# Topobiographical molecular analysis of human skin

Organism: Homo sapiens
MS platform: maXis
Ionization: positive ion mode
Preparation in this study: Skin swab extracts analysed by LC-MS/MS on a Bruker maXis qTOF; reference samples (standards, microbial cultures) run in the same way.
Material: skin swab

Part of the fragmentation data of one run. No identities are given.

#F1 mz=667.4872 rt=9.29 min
(115.1110 93)
(117.0908 42)
(173.1507 71)
(231.1919 89)
(298.7368 41)
(655.9926 108)
(656.4969 109)
(657.0035 45)
(658.4705 46)
(664.5075 1000)
(665.0120 650)
(665.5157 285)
(667.4889 789)

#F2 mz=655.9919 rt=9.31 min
(115.1105 139)
(173.1509 589)
(207.1051 111)
(214.1510 171)
(270.2215 186)
(298.7350 171)
(309.2775 164)
(310.2759 107)
(327.7575 171)
(337.1050 307)
(338.1066 439)
(339.1118 118)
(361.2361 171)
(365.1344 157)
(385.7982 193)
(401.2289 336)
(411.3607 139)
(487.3250 111)
(652.5135 218)
(653.5097 221)
(654.4800 139)
(655.9926 1000)

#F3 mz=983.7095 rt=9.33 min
(93.0653 82)
(105.0694 75)
(131.0862 75)
(159.1015 72)
(171.1427 75)
(242.8435 68)
(278.1992 89)
(335.2213 181)
(381.0913 78)
(454.3661 72)
(671.4913 273)
(672.4814 119)
(685.4623 140)
(686.4767 106)
(783.3892 78)
(789.5670 78)
(802.7217 72)
(813.4600 78)
(979.7570 174)
(980.7587 102)
(981.7015 99)
(983.7139 1000)

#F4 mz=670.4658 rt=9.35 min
(115.1085 48)
(173.1516 101)
(243.1751 41)
(365.1328 40)
(658.4702 44)
(666.9871 1000)
(667.4889 798)
(667.9895 526)
(668.4918 204)
(668.9592 40)
(670.4669 409)

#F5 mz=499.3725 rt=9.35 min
(134.1012 68)
(153.9898 65)
(175.0110 96)
(175.1268 75)
(193.1982 72)
(194.1251 65)
(199.1404 78)
(205.1897 72)
(216.1164 68)
(217.1142 82)
(219.1285 89)
(226.9481 61)
(257.2502 65)
(303.2897 75)
(328.9837 78)
(349.8445 75)
(363.2991 44)
(365.1347 58)
(369.7889 68)
(376.2051 85)
(497.3701 72)
(499.3696 1000)

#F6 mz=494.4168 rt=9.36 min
(99.0427 338)
(105.0697 154)
(106.0724 83)
(107.0848 53)
(115.0535 49)
(119.0841 120)
(133.0987 234)
(142.0729 45)
(147.1175 94)
(148.1223 71)
(157.0952 98)
(163.0734 56)
(175.1105 317)
(176.1165 64)
(182.0879 45)
(193.1221 1000)
(194.1225 118)
(238.1632 53)
(296.9319 41)
(297.2746 124)
(298.2853 41)
(449.3922 88)

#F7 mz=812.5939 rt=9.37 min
(115.1122 92)
(117.0896 59)
(173.1522 236)
(174.1547 85)
(221.1389 64)
(231.1964 106)
(233.1698 62)
(283.2606 212)
(284.2679 88)
(291.2144 67)
(337.1023 65)
(405.3114 73)
(499.3345 67)
(499.3764 95)
(500.3781 94)
(803.5800 61)
(809.6140 770)
(809.6829 88)
(810.1158 1000)
(810.6163 658)
(811.0679 61)
(812.5923 723)

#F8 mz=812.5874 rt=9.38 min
(115.1106 95)
(117.0896 69)
(173.1525 195)
(231.1949 81)
(283.2612 101)
(284.2687 42)
(365.1347 47)
(801.0961 42)
(808.6844 114)
(809.6130 738)
(809.6837 82)
(810.1143 1000)
(810.6182 404)
(810.6930 51)
(812.5949 778)

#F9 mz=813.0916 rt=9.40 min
(115.1087 107)
(117.0888 53)
(173.1521 116)
(185.1294 45)
(231.1949 89)
(233.1652 43)
(269.7193 49)
(283.2612 145)
(284.2659 52)
(327.7604 56)
(365.1317 272)
(366.1367 48)
(809.6138 772)
(810.1133 1000)
(810.6161 715)
(810.6942 51)
(811.1223 278)
(813.0974 564)

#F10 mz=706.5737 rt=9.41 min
(309.2776 72)
(365.1345 1000)
(366.1364 254)
(706.5828 48)

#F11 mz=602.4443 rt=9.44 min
(93.0730 95)
(95.0823 117)
(113.1317 108)
(123.1145 100)
(145.0973 100)
(173.1487 108)
(183.0954 95)
(193.0188 100)
(236.0998 100)
(244.1684 121)
(262.1942 126)
(280.1992 117)
(309.2794 186)
(317.1711 710)
(328.2559 121)
(337.1053 108)
(365.1344 333)
(591.4365 104)
(599.4294 225)
(599.4653 225)
(600.4416 151)
(602.4462 1000)

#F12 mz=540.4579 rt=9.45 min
(125.0946 43)
(133.1001 137)
(147.1121 46)
(175.1131 109)
(193.1218 306)
(194.1238 53)
(211.1322 1000)
(212.1344 197)
(233.2340 41)
(373.9453 46)
(493.4082 66)
(496.3951 43)
(504.4718 53)
(505.4215 46)
(506.4372 45)
(522.4827 66)
(523.4359 56)
(523.4969 51)
(537.5391 63)
(538.4312 55)

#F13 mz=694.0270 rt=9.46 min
(101.0951 100)
(173.1531 126)
(174.1589 141)
(177.1163 104)
(230.9502 93)
(231.1920 107)
(263.2706 104)
(309.2804 174)
(365.1341 156)
(381.0944 170)
(388.7837 107)
(485.3347 137)
(545.4151 107)
(558.0424 96)
(579.3890 163)
(684.4757 115)
(685.0097 200)
(691.4623 200)
(691.5114 452)
(692.2141 130)
(692.5061 289)
(694.0312 1000)

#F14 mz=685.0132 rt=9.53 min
(115.1093 171)
(173.1514 540)
(175.1324 238)
(231.1943 270)
(239.0509 200)
(241.1982 136)
(269.7164 203)
(289.2346 194)
(298.7394 178)
(301.2165 197)
(337.1028 171)
(366.1402 184)
(367.1355 187)
(669.5220 143)
(677.8338 121)
(681.8743 171)
(682.5148 165)
(682.5639 229)
(682.8332 136)
(683.1636 203)
(683.5053 263)
(685.0195 1000)

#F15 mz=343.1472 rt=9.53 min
(105.0320 543)
(128.0628 76)
(139.0758 84)
(151.1120 60)
(163.0736 1000)
(163.1012 62)
(164.0140 60)
(164.0770 120)
(165.0826 52)
(183.1358 65)
(209.1244 62)
(301.1332 57)
(309.1626 60)
(309.2116 57)
(324.2053 68)
(327.0808 79)
(327.2056 60)
(329.3590 62)
(341.2636 114)

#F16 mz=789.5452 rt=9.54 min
(109.0997 109)
(113.0978 83)
(158.9637 77)
(159.0866 86)
(161.0965 115)
(181.0833 83)
(207.0992 182)
(215.0694 134)
(233.0738 93)
(309.2828 147)
(310.2858 163)
(337.1040 118)
(338.1038 89)
(365.1393 160)
(366.1408 166)
(394.1515 83)
(494.3285 80)
(505.2822 105)
(534.3835 77)
(786.5783 86)
(787.0807 118)
(789.5500 1000)

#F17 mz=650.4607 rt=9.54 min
(111.0793 62)
(151.1120 42)
(177.0882 70)
(192.1001 50)
(197.1256 42)
(206.1335 42)
(255.2304 44)
(286.8577 53)
(289.2433 42)
(305.2077 42)
(310.2858 72)
(311.2904 72)
(312.2922 42)
(321.2409 64)
(328.2883 46)
(333.2492 44)
(337.1030 1000)
(338.1063 145)
(377.2395 61)
(380.2614 44)
(411.3528 70)
(647.4122 44)

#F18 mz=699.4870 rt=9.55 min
(173.1516 58)
(272.1943 43)
(309.2767 158)
(696.0082 564)
(696.5106 1000)
(697.0098 485)
(697.5088 151)
(699.4857 313)

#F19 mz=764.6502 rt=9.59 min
(97.0622 100)
(154.0886 108)
(161.1293 96)
(242.1935 104)
(243.1784 93)
(265.1675 100)
(283.2612 1000)
(284.2662 216)
(291.2077 104)
(307.2650 216)
(318.2297 100)
(333.2038 93)
(365.1340 120)
(415.3342 151)
(487.3239 185)
(575.5120 108)
(761.5417 182)
(762.5347 100)
(762.6317 124)
(762.6425 193)
(762.8697 112)
(764.6592 923)

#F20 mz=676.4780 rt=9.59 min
(283.2639 45)
(337.1026 449)
(338.1064 48)
(365.1351 1000)
(366.1370 124)

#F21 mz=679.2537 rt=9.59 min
(283.2632 78)
(337.1027 439)
(338.1060 107)
(365.1347 1000)
(366.1376 242)
(676.4798 45)

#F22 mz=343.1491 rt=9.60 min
(105.0335 275)
(106.0363 56)
(163.0745 1000)
(164.0764 147)
(165.0810 55)

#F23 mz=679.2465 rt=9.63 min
(283.2603 101)
(337.1022 509)
(338.1031 146)
(365.1350 1000)
(366.1364 341)
(367.1399 59)
(368.1324 42)

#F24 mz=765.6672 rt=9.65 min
(95.0881 199)
(121.1021 136)
(199.1629 142)
(205.1613 187)
(211.1359 148)
(233.1720 199)
(244.1638 256)
(245.1759 136)
(273.1915 142)
(283.2605 1000)
(284.2625 392)
(298.7367 142)
(307.2660 284)
(323.2839 216)
(411.2962 142)
(491.8120 142)
(554.3895 136)
(666.7966 136)
(762.6434 233)
(763.5641 273)
(763.6566 221)
(765.6618 500)

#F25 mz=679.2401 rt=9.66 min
(337.1038 526)
(338.1067 112)
(365.1342 1000)
(366.1394 186)

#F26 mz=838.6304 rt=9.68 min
(97.0975 92)
(115.1110 248)
(173.1537 201)
(174.1732 96)
(227.1988 320)
(231.1911 92)
(269.1778 83)
(289.2333 122)
(309.2779 228)
(310.2823 208)
(337.1070 102)
(356.7770 86)
(365.1399 109)
(456.8151 99)
(830.6183 116)
(834.6908 208)
(835.5604 158)
(835.7103 92)
(836.5494 112)
(836.6353 234)
(836.7197 119)
(838.6336 1000)

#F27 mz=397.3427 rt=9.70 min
(95.0804 54)
(107.9647 44)
(119.0868 48)
(123.9366 42)
(131.0829 46)
(141.1137 50)
(157.1043 50)
(163.1444 42)
(173.1252 42)
(195.1262 54)
(221.1375 52)
(224.1009 46)
(227.9568 42)
(286.2217 44)
(301.3024 44)
(308.9216 42)
(313.1607 42)
(326.9605 42)
(337.0977 77)
(378.3487 44)
(395.3692 67)
(397.3455 1000)

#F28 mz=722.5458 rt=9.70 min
(115.1105 147)
(117.0899 111)
(173.1517 254)
(283.2634 425)
(288.3143 61)
(337.0999 74)
(365.1321 63)
(381.1091 108)
(505.3519 59)
(600.2851 59)
(714.0323 128)
(714.5361 187)
(715.0300 74)
(715.5440 59)
(719.2254 106)
(719.5021 82)
(719.6249 113)
(720.2031 87)
(720.2815 89)
(720.5389 87)
(720.6334 163)
(722.5522 1000)

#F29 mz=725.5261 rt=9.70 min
(115.1108 144)
(117.0898 153)
(173.1541 251)
(231.1909 201)
(233.1718 81)
(283.2542 81)
(337.1048 183)
(338.1049 79)
(365.1357 142)
(381.1095 107)
(641.4502 79)
(716.5213 76)
(721.3117 116)
(721.5368 131)
(721.8687 133)
(722.3223 286)
(722.4917 74)
(722.5477 1000)
(722.6390 83)
(723.0521 967)
(723.5543 753)
(725.5297 825)

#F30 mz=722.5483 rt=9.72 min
(115.1118 61)
(117.0914 50)
(173.1524 71)
(174.1592 40)
(231.1971 30)
(283.2614 138)
(284.2659 42)
(308.2623 28)
(337.0949 33)
(365.1378 44)
(381.1118 31)
(714.0385 40)
(714.5339 30)
(719.4998 47)
(719.5432 28)
(719.8648 33)
(720.0539 30)
(720.2184 69)
(720.5476 75)
(720.6333 125)
(720.8787 27)
(722.5538 1000)

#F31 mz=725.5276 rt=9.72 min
(115.1123 204)
(116.1143 75)
(117.0895 140)
(118.0965 54)
(173.1523 171)
(174.1587 61)
(175.1297 74)
(231.1958 46)
(233.1727 46)
(283.2668 49)
(337.1078 96)
(365.1363 43)
(371.2316 45)
(381.1088 55)
(714.0425 97)
(714.5480 58)
(721.3158 46)
(722.5518 890)
(723.0526 1000)
(723.1804 64)
(723.5528 499)
(725.5316 593)

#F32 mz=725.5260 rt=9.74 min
(115.1108 71)
(117.0904 54)
(173.1523 73)
(231.1904 74)
(233.1717 49)
(269.7195 44)
(337.1015 93)
(365.1314 43)
(714.0438 75)
(714.5355 75)
(717.0233 48)
(717.5173 43)
(722.1861 43)
(722.5521 783)
(723.0504 1000)
(723.5543 485)
(725.5312 733)

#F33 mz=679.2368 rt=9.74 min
(283.2621 48)
(337.1037 441)
(338.1050 60)
(365.1351 1000)
(366.1380 258)
(367.1446 50)

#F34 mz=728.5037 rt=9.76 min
(115.1099 54)
(117.0909 101)
(159.1066 42)
(173.1528 120)
(174.1552 56)
(185.1348 57)
(337.1043 95)
(338.1096 48)
(365.1320 49)
(369.2552 42)
(716.5295 58)
(717.0106 78)
(725.0295 898)
(725.3303 42)
(725.5303 1000)
(726.0344 563)
(726.5320 309)
(726.5876 121)
(728.5084 421)

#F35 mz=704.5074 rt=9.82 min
(99.0783 42)
(105.0348 88)
(157.1267 48)
(165.0826 50)
(175.1337 48)
(243.9479 48)
(272.7022 44)
(301.2886 46)
(309.2841 127)
(310.2823 46)
(311.2946 46)
(347.9917 52)
(359.2560 52)
(365.0637 44)
(365.1350 1000)
(366.1377 217)
(430.9151 44)
(533.4097 44)
(695.5210 52)
(702.5065 69)
(702.6169 71)
(704.5140 133)

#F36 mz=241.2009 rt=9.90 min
(105.0336 42)
(107.0801 39)
(123.1159 69)
(124.1170 39)
(133.9746 35)
(137.8849 35)
(139.9610 40)
(153.1374 40)
(160.9803 37)
(162.9793 35)
(163.0047 40)
(174.9059 61)
(192.8281 34)
(201.9765 54)
(202.9035 44)
(209.0869 42)
(220.9393 91)
(225.9349 37)
(234.9707 35)
(238.9124 37)
(238.9462 40)
(241.2025 1000)

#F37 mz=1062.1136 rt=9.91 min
(98.0690 61)
(112.0860 212)
(113.0893 62)
(141.1122 1000)
(142.1155 115)
(620.3368 44)

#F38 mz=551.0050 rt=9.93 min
(115.9599 369)
(116.9592 140)
(117.9585 162)
(163.0807 107)
(454.8575 111)
(454.9380 122)
(494.2881 122)
(519.0012 140)
(526.4939 148)
(526.9906 631)
(527.4927 229)
(529.4902 151)
(530.4981 155)
(536.9961 177)
(537.9919 144)
(538.4975 1000)
(539.0004 184)
(539.4991 325)
(539.9901 177)
(540.4962 221)
(541.4886 181)
(545.5037 129)

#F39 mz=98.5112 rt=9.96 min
(90.0068 1000)

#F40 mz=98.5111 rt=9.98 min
(90.0071 1000)
(94.8865 449)
(96.9602 428)

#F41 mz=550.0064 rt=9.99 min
(115.9582 218)
(117.9606 43)
(133.9709 99)
(470.9815 57)
(484.9441 40)
(487.4648 42)
(508.9819 43)
(517.9834 96)
(525.9888 58)
(526.9919 1000)
(527.4921 307)
(527.9890 198)
(536.9943 84)
(537.5017 67)
(538.5008 645)
(539.0016 139)
(539.5017 124)
(539.9990 100)
(546.0099 66)
(550.0024 64)

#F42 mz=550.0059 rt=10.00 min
(115.9594 194)
(117.9611 56)
(133.9692 60)
(508.9861 100)
(509.4815 57)
(517.9811 81)
(525.9915 91)
(526.4886 103)
(526.9923 613)
(527.4903 225)
(527.9908 90)
(529.4878 82)
(534.0084 69)
(536.9963 60)
(537.5006 68)
(538.4968 1000)
(538.9976 306)
(539.4984 228)
(540.4977 132)
(545.5099 87)
(548.5024 82)
(550.0022 59)

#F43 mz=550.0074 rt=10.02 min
(115.9575 485)
(133.9718 254)
(229.9167 220)
(236.9554 151)
(244.9291 144)
(247.9321 258)
(248.9101 148)
(299.9277 189)
(321.9277 140)
(339.9438 163)
(470.9823 151)
(508.9723 182)
(509.9702 216)
(526.9891 1000)
(527.4884 420)
(527.9930 227)
(528.9808 178)
(533.9969 144)
(536.9917 277)
(537.4977 144)
(537.9947 140)
(538.4955 220)
